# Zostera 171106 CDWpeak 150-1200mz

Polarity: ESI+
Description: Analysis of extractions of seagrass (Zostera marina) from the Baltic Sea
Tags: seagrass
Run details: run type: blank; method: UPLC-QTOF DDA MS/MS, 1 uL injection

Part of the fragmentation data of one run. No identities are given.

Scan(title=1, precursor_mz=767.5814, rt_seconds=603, peaks=[(195.106,35),(364.366,49),(389.276,50),(415.270,35),(511.284,34),(516.227,46),(520.414,100),(542.190,47),(612.446,37),(671.552,43),(693.405,38),(721.050,38),(723.084,35),(728.480,69)])

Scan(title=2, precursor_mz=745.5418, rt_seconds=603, peaks=[(195.102,32),(209.118,25),(303.946,9),(467.372,14),(468.392,12),(475.346,24),(489.351,100),(489.380,34),(490.363,33),(503.371,27),(559.513,9),(573.479,25),(587.511,16),(659.481,15)])

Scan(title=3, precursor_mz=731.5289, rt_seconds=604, peaks=[(181.091,32),(447.309,100),(475.340,80),(475.360,35),(476.340,38),(476.358,30),(503.377,35),(574.497,34),(579.533,38),(580.510,38),(580.540,95),(581.544,40),(601.524,37),(602.527,31)])

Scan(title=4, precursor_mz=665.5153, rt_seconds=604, peaks=[(239.226,6),(249.885,7),(283.264,100),(284.274,7),(309.275,23),(311.293,75),(321.263,13),(347.701,5),(449.316,5),(499.358,6),(597.541,6),(628.561,7),(629.568,16),(655.125,6)])

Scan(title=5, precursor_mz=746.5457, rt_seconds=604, peaks=[(181.083,14),(195.100,24),(196.103,12),(467.376,12),(475.359,13),(489.356,100),(490.364,25),(491.347,13),(491.374,22),(503.376,17),(551.501,20),(551.519,20),(587.477,13),(587.506,17)])

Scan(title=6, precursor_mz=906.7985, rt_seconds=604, peaks=[(283.263,100),(284.268,24),(311.296,59),(312.301,5)])

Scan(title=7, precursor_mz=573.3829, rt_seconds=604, peaks=[(233.074,66),(295.158,80),(297.101,56),(346.203,54),(351.260,66),(439.337,59),(444.330,78),(462.485,73),(476.382,100),(488.767,68),(510.388,80),(528.407,61),(533.420,68),(559.571,56)])

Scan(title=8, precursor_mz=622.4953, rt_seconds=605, peaks=[(281.126,51),(323.818,68),(337.174,40),(368.915,52),(382.161,68),(466.425,45),(469.365,51),(547.424,55),(594.472,85),(609.544,43),(609.596,40),(622.499,100)])

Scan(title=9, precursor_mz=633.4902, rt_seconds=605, peaks=[(177.180,29),(223.102,52),(379.150,28),(379.163,42),(404.352,67),(406.361,47),(459.366,34),(463.329,58),(477.497,100),(517.368,53),(517.398,37),(565.396,37),(591.446,47),(595.920,40)])

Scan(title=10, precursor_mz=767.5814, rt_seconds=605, peaks=[(249.105,38),(251.173,34),(255.079,38),(255.124,45),(275.283,37),(284.056,34),(397.245,43),(445.346,48),(491.253,37),(491.287,100),(515.377,43),(545.379,91),(741.476,40),(752.503,37)])

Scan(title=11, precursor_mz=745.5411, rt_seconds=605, peaks=[(195.104,27),(207.210,8),(239.238,13),(262.299,10),(467.376,27),(469.363,9),(476.335,11),(489.360,100),(490.349,10),(490.363,32),(503.369,12),(551.516,23),(552.519,15),(573.487,12)])

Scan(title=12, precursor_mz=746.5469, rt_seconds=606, peaks=[(181.081,14),(195.102,25),(196.108,7),(239.220,7),(447.343,6),(461.330,6),(475.350,7),(489.356,100),(490.352,25),(551.497,8),(552.510,16),(565.519,10),(566.573,6),(574.464,8)])
